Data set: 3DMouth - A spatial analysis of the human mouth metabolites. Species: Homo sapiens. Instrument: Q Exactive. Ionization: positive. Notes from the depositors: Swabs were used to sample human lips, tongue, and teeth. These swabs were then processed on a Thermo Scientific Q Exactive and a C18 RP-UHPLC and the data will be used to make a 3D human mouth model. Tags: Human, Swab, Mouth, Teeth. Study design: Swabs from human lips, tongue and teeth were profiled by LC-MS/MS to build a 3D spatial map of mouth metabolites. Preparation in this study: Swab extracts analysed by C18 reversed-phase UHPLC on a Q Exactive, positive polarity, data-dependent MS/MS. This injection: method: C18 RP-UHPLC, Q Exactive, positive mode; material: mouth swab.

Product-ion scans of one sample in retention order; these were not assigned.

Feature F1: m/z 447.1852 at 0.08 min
447.1860	236
231.0898	174
217.1072	244
215.0948	226
173.0807	386
169.0491	212
155.0701	999
129.0562	140
111.0444	275
99.0455	138

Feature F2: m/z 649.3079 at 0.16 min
605.2896	72
550.3389	46
217.1073	399
173.0834	213
156.0758	61
155.0724	999
111.0455	91

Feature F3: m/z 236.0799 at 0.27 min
236.0802	552
214.0854	224
213.9225	999
203.9382	233
201.9225	192
193.1003	152
173.0809	178
169.9327	190
163.0277	219
155.0702	561

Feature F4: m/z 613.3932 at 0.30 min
290.2151	66
289.2118	454
159.1210	75
158.1175	999
114.0916	423

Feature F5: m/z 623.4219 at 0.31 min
290.2150	177
289.2117	999
159.1209	57
158.1174	648
114.0915	186

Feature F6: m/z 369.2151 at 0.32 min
369.2147	192
289.2117	282
240.1170	261
239.1235	139
238.1201	999
202.1435	251
194.0941	112
176.1280	812
158.1174	331
114.0915	156

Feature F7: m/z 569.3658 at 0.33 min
290.2149	144
289.2118	999
245.1856	227
159.1210	64
158.1174	780
115.0949	49
114.0915	895

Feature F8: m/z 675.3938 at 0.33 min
290.2150	180
289.2118	999
159.1209	81
158.1174	866
114.0915	288

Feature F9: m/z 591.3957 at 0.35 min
290.2151	169
289.2117	999
159.1210	64
158.1175	829
114.0916	280

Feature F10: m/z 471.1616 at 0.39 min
471.1623	999
381.1154	80
290.2188	36
289.2117	266
288.1268	19
176.1304	21
167.1241	33
159.1225	24
158.1175	262
114.0915	164

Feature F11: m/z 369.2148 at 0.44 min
369.2166	195
289.2120	299
240.1212	262
239.1272	130
238.1201	999
202.1436	233
176.1280	800
158.1197	358
153.1094	118
114.0929	387

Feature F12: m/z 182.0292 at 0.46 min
165.0544	153
159.9690	213
159.0130	999
144.9974	155
136.0756	383
131.9742	481
130.9818	217
123.0442	138
116.9663	161
113.9639	839

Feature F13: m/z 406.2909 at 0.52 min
389.1790	111
290.2152	194
289.2117	999
289.1816	58
173.0813	70
159.1205	77
158.1196	838
155.0721	114
114.0916	354

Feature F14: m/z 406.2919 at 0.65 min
390.1920	58
389.1797	192
290.2151	203
289.2119	999
217.1085	37
173.0835	78
159.1232	86
158.1175	897
155.0703	201
114.0916	303

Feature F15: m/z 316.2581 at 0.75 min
289.0408	131
271.0315	72
216.1227	169
186.1488	369
185.1676	49
176.0941	51
158.1175	999
142.1227	160
116.1087	73
114.0916	674

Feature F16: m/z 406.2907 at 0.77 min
389.1811	145
290.2154	221
289.2119	999
289.1817	49
217.1101	45
173.0836	62
159.1212	71
158.1175	910
155.0704	150
114.0915	328

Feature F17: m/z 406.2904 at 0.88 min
390.1919	40
389.1803	116
290.2150	182
289.2118	999
173.0830	35
159.1212	70
158.1175	747
155.0701	117
114.0929	213

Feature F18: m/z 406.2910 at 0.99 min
389.1796	151
290.2152	179
289.2117	999
217.1101	50
173.0832	58
159.1212	87
158.1174	810
155.0702	150
114.0915	287

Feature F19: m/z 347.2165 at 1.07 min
347.2177	482
173.0826	62
158.1197	519
155.0721	138
146.1184	48
136.0635	142
131.0951	57
114.0915	999
102.0922	47
101.0611	165

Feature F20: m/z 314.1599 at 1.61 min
314.1607	47
166.0973	65
149.0708	251
124.0952	82
123.1183	55
123.0918	999
114.0916	49
108.0685	43
106.0654	47
102.0917	274

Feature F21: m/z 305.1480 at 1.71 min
253.8843	197
203.1494	81
202.1437	999
174.1127	503
158.1180	247
155.0715	72
130.0876	143
114.0916	300
112.0767	78
100.0771	186

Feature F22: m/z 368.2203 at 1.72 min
368.2180	580
237.1268	51
193.1001	87
176.1310	50
158.1175	172
115.0964	85
114.0915	999

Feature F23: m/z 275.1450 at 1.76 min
275.1441	999
262.2083	25
253.8844	19
231.1127	47
166.0994	8
158.1199	27
155.0718	10
149.0726	22
114.0916	59
87.0454	27

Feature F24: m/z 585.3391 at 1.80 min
585.3375	300
342.1642	95
341.1605	454
305.1469	694
219.0763	328
193.0971	211
158.1175	999
149.0729	104
123.0934	101
114.0916	408

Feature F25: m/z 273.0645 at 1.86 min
273.0644	836
257.0648	126
214.0584	156
181.0383	300
163.0277	999
158.1175	295
137.0121	123
119.0017	194
114.0916	289
87.0455	169

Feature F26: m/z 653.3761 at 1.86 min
653.3751	329
409.1974	49
193.1004	62
176.0927	32
175.0866	319
173.0814	52
159.1232	92
158.1175	999
155.0724	104
114.0916	362

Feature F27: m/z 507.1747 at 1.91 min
507.1787	31
292.0781	63
291.0747	415
274.0943	33
274.0670	132
273.0642	999
181.0408	71
163.0276	218

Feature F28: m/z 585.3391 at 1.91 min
585.3376	314
342.1628	101
341.1604	390
219.0763	301
193.1000	208
159.1209	101
158.1175	999
149.0709	106
123.0933	109
114.0915	396

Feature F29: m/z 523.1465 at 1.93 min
307.0450	34
306.0392	39
291.0425	86
290.0392	157
289.0364	999
288.0287	172
273.0647	64
271.0258	141
179.0000	280

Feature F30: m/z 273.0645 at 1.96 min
273.0642	864
257.0642	99
214.0583	124
181.0382	289
170.1538	163
163.0276	999
158.1174	108
126.0914	126
119.0017	188
114.0916	239

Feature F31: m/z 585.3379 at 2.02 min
342.1639	118
341.1606	410
321.1373	154
219.0763	276
193.1001	220
158.1175	999
149.0710	104
123.0919	92
114.0916	422
102.0917	77

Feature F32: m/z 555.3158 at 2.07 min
291.1352	31
290.1552	190
289.1519	999
189.0661	67
145.0736	160

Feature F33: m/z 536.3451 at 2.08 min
536.3438	339
463.2556	39
293.1688	79
292.1653	392
245.1862	68
220.0795	138
219.0763	909
159.1210	97
158.1175	999
114.0916	344

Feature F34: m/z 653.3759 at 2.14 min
653.3749	292
409.1978	45
193.0970	62
176.0904	32
175.0865	317
173.0809	41
159.1210	82
158.1175	999
155.0703	78
114.0916	376

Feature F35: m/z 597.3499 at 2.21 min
597.3490	345
353.1704	223
277.1179	88
245.1859	91
237.0868	203
219.0763	281
193.0609	63
159.1212	94
158.1175	999
114.0915	390

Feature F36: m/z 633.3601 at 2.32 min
633.3589	291
389.1803	118
217.1071	36
173.0808	113
159.1210	89
158.1175	999
155.0702	286
115.0948	30
114.0916	425
111.0443	35

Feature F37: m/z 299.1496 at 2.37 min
299.1495	32
229.0381	33
203.0225	40
163.0276	32
151.0865	274
149.0709	38
124.0953	85
123.0918	999
108.0684	55
106.0654	74

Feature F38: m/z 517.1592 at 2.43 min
320.0731	56
319.0697	363
302.0625	147
301.0592	999

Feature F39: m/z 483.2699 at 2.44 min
249.1594	125
168.0850	94
167.0814	999
149.0709	131
83.0861	204

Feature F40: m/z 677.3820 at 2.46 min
677.3848	318
433.2064	93
217.1070	46
173.0808	80
159.1210	95
158.1175	999
155.0702	306
114.0916	382
111.0443	44

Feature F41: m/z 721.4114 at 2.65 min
721.4106	343
477.2317	43
217.1073	54
173.0807	93
159.1211	84
158.1174	999
155.0701	293
136.0754	48
114.0915	386
111.0443	44

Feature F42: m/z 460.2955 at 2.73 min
191.0762	128
179.0761	126
149.0712	112
147.1015	358
147.0490	174
135.0490	93
123.0918	519
114.0916	360
103.0757	999
89.0602	89

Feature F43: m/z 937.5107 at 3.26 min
937.5102	164
217.1068	54
173.0806	84
159.1209	85
158.1173	999
155.0701	315
114.0915	401
111.0442	49

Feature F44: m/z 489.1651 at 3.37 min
489.1647	844
362.1205	67
361.1167	357
291.0749	117
273.0642	394
255.0534	64
252.0833	106
251.0799	999
181.0382	72
163.0276	261

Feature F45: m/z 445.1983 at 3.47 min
175.1326	150
149.0708	189
147.1014	335
133.0859	132
131.1066	380
123.0917	444
104.0789	93
103.0757	999
89.0602	649
87.0809	235

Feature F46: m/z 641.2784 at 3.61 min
519.1935	820
389.1793	269
365.1695	239
259.1074	296
217.1068	526
193.0970	532
175.0890	245
173.0808	456
155.0701	999
149.0710	409

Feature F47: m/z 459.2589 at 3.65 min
360.1740	238
359.1710	927
315.1808	152
194.1005	134
193.0970	999
175.0864	281
167.1177	985
167.0814	533
149.0708	237
123.0918	491

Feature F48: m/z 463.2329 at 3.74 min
463.2299	999
447.2848	21
273.1011	29
268.0834	96
219.0759	31
155.0701	28
149.0729	67
123.0918	171
114.0916	25
111.0443	22

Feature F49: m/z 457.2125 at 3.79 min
400.1688	92
399.1656	333
355.1759	95
341.1240	170
323.1133	105
233.0917	188
207.1125	173
167.0813	193
149.0708	999
123.0917	186

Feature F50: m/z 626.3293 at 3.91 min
582.2733	398
581.2701	951
303.1335	179
259.1075	950
231.1124	182
217.1070	187
193.0970	215
173.0808	264
155.0701	999
111.0443	181

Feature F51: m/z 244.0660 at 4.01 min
244.0665	747
189.0481	387
180.0428	535
178.9997	612
155.0701	999
145.0220	365
114.0915	657
111.0442	391
85.0653	283
83.0497	373

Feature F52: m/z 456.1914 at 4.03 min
456.1916	535
456.1308	22
455.1883	999

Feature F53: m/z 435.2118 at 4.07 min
435.2118	182
218.1102	106
217.1068	113
174.0840	137
173.0807	203
157.0750	132
156.0735	623
155.0701	999
111.0443	218
83.0496	106

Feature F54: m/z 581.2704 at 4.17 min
581.2697	205
303.1335	201
260.1107	159
259.1075	919
231.1125	286
217.1069	218
193.0970	214
173.0808	278
155.0701	999
111.0443	281

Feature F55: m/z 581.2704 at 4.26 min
581.2693	205
303.1335	157
259.1074	717
231.1125	210
217.1069	192
193.0970	205
173.0807	251
155.0701	999
149.0709	147
111.0443	247

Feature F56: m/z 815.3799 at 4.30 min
433.2065	243
365.1703	235
259.1074	334
217.1069	493
213.1020	141
193.0970	262
173.0807	517
155.0701	999
149.0708	219
111.0443	220

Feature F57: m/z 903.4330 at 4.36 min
433.2062	200
365.1700	167
259.1073	305
217.1068	399
213.1019	124
193.0970	246
173.0807	300
155.0701	999
149.0708	201
111.0442	174

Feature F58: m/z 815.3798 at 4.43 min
433.2064	232
389.1802	113
365.1702	241
259.1074	401
217.1068	515
193.0970	283
173.0807	530
155.0701	999
149.0708	198
111.0443	218

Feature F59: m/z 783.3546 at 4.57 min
783.3533	171
617.2801	361
401.1804	285
259.1075	218
217.1069	483
173.0808	608
155.0702	999
149.0709	215
129.0547	225
111.0443	518

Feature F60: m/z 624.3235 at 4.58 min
433.2065	404
329.1587	123
261.1329	138
225.0426	270
217.1068	420
173.0808	283
155.0701	932
113.0599	999
111.0443	149
103.0757	349

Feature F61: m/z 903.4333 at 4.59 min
433.2067	200
365.1704	155
261.1336	98
259.1075	258
217.1069	371
193.0971	224
173.0808	294
155.0702	999
149.0709	155
111.0443	182

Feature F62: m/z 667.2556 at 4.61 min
667.2581	999
493.2154	26
433.2061	28
225.0426	57
219.0762	51
217.1069	73
173.0808	61
155.0701	143
111.0443	28
103.0757	54

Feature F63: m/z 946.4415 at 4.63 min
433.2071	158
219.0767	160
217.1069	363
193.1001	212
175.0866	210
173.0809	309
155.0702	999
149.0709	221
128.0723	145
111.0444	251

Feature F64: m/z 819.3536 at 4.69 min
819.3512	999
703.3159	36
433.2068	44
389.1804	55
217.1067	157
173.0807	191
155.0701	506
111.0442	93
103.0769	48
83.0496	36

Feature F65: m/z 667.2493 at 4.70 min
667.2579	999
433.2062	88
389.1804	44
225.0426	126
217.1068	187
173.0807	188
156.0736	34
155.0701	384
111.0442	73
103.0757	156

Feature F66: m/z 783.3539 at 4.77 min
401.1802	521
365.1701	304
259.1075	473
217.1069	441
193.0971	284
185.0807	235
173.0807	601
155.0701	999
129.0547	225
111.0443	516

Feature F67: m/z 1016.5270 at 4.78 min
865.4047	129
650.3071	93
649.3055	267
433.2067	392
389.1802	110
261.1331	168
217.1068	468
173.0806	324
155.0701	999
111.0443	146

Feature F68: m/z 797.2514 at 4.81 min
471.1533	241
433.2064	80
362.1198	167
361.1165	999
273.0640	211
251.0798	802
217.1067	119
163.0275	94
155.0701	348
87.0445	147

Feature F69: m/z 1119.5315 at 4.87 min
433.2060	162
365.1702	133
259.1074	274
217.1068	315
213.1019	97
193.0970	199
173.0807	281
155.0701	999
149.0708	146
111.0456	161

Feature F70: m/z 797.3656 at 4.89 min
797.3689	141
303.1335	163
259.1074	599
231.1125	188
217.1069	214
193.0971	173
173.0808	241
155.0701	999
149.0708	101
111.0443	221

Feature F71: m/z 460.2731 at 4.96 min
251.1126	59
208.0874	37
207.0866	202
181.0709	89
147.1015	373
147.0471	56
135.0472	64
109.0318	37
104.0790	63
103.0757	999

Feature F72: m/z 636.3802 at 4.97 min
251.1126	52
207.0866	58
191.0733	63
147.1015	259
147.0472	139
115.0755	39
104.0790	57
103.0757	999
95.0163	44
89.0602	46

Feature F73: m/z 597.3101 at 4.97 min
597.3093	999
389.2144	19
345.1883	7
217.1071	12
193.1003	7
173.0807	10
155.0701	19
129.0926	6
103.0757	11
89.0611	6

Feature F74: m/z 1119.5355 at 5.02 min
433.2065	150
365.1703	147
259.1075	310
217.1069	310
193.0970	177
173.0808	263
156.0736	84
155.0701	999
149.0709	110
111.0443	170

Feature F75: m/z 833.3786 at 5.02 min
833.3771	346
433.2066	118
229.1068	131
217.1069	374
173.0808	401
156.0736	84
155.0702	999
129.0546	179
111.0443	429
83.0497	94

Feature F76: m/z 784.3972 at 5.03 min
694.3358	80
693.3321	162
649.3056	75
433.2067	103
261.1330	101
217.1069	278
173.0807	275
156.0736	103
155.0702	999
111.0443	162

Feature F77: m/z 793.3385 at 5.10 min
365.1706	328
297.1342	232
259.1076	390
219.0763	385
217.1069	345
193.0970	336
173.0807	200
155.0702	571
149.0709	999
123.0918	495

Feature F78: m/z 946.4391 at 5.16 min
649.3058	95
433.2065	204
281.1128	75
261.1330	93
219.0762	443
217.1069	408
173.0808	297
156.0735	83
155.0701	999
111.0443	169

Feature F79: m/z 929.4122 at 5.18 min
649.3063	64
433.2065	154
261.1330	68
219.0762	416
217.1069	332
173.0808	290
156.0735	85
155.0702	999
111.0443	212
83.0497	74

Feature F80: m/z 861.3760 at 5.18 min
433.2065	159
365.1703	280
259.1075	370
219.0762	462
217.1069	382
193.0971	311
173.0808	285
155.0702	999
149.0709	387
111.0443	248

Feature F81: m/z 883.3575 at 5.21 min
883.3574	999
735.2930	24
433.2054	37
389.1805	29
261.1328	23
219.0764	43
217.1069	87
173.0808	87
155.0702	216
111.0443	34

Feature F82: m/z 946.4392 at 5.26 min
649.3062	84
433.2064	189
281.1129	64
261.1330	83
219.0762	404
217.1069	378
173.0808	287
156.0736	94
155.0702	999
111.0443	169

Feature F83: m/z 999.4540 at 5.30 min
401.1804	288
365.1702	232
259.1075	452
217.1068	352
193.0971	238
173.0807	464
155.0702	999
149.0709	146
129.0546	146
111.0443	387

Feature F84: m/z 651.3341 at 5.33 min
634.3144	164
633.3109	212
218.1102	109
217.1068	353
174.0840	107
173.0807	506
156.0735	261
155.0701	999
129.0546	108
111.0443	220

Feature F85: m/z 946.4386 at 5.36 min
649.3058	106
433.2065	237
281.1128	94
261.1330	99
219.0762	497
217.1069	405
173.0808	298
156.0735	82
155.0702	999
111.0443	197

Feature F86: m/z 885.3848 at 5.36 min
433.2064	105
389.1801	117
261.1329	85
219.0762	459
217.1069	352
173.0807	354
156.0736	82
155.0702	999
111.0443	181
83.0496	71

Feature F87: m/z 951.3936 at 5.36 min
951.3935	999
908.4095	11
907.4043	14
777.3678	6
759.3431	7
155.0701	12

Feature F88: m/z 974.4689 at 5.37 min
649.3057	111
433.2065	216
281.1127	94
261.1330	96
219.0762	466
217.1069	412
173.0808	315
156.0736	84
155.0701	999
111.0443	163

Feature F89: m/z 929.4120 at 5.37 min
649.3065	67
433.2064	169
281.1126	69
261.1329	81
219.0762	455
217.1068	373
173.0808	301
156.0735	85
155.0701	999
111.0443	206

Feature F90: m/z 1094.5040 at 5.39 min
433.2062	123
365.1704	189
259.1075	329
219.0762	354
217.1069	346
193.0970	249
173.0808	259
155.0701	999
149.0709	311
111.0443	205

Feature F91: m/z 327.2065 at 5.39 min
272.1524	57
271.1490	240
150.0744	48
149.0732	409
124.0856	100
123.0823	999

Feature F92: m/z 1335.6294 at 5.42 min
433.2062	137
365.1703	130
259.1074	290
217.1068	273
193.0970	152
173.0807	261
155.0701	999
149.0708	80
111.0443	171
83.0496	78

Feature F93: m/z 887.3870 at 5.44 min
887.3876	999
155.0701	8

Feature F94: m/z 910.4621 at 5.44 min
866.4091	69
865.4057	198
433.2068	83
389.1803	57
217.1069	251
173.0808	240
156.0736	80
155.0702	999
111.0443	149
83.0497	55

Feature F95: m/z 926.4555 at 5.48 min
909.4319	57
865.4053	70
433.2065	65
389.1803	52
217.1069	245
173.0808	244
156.0736	93
155.0702	999
111.0443	131
83.0497	57

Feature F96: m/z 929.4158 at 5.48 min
433.2064	163
389.1807	64
261.1328	72
219.0762	334
217.1068	350
173.0807	279
156.0736	154
155.0701	999
111.0443	175
83.0497	72

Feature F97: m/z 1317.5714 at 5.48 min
453.6835	49
453.1827	208
452.6816	581
452.1801	999
430.6689	41
430.1667	84
361.1164	60
273.0641	77
251.0799	107
155.0702	320

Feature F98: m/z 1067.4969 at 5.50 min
433.2067	121
401.1804	206
229.1069	82
217.1069	318
200.2372	117
173.0808	429
155.0702	999
129.0547	136
111.0443	315
83.0497	98

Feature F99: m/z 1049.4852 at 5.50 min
433.2067	96
389.1801	69
229.1069	106
217.1069	288
173.0807	345
156.0736	85
155.0702	999
129.0547	136
111.0443	367
83.0497	100

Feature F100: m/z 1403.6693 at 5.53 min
649.3058	65
433.2063	122
389.1801	57
261.1329	84
217.1068	275
173.0807	251
156.0735	70
155.0701	999
111.0443	143
83.0497	67
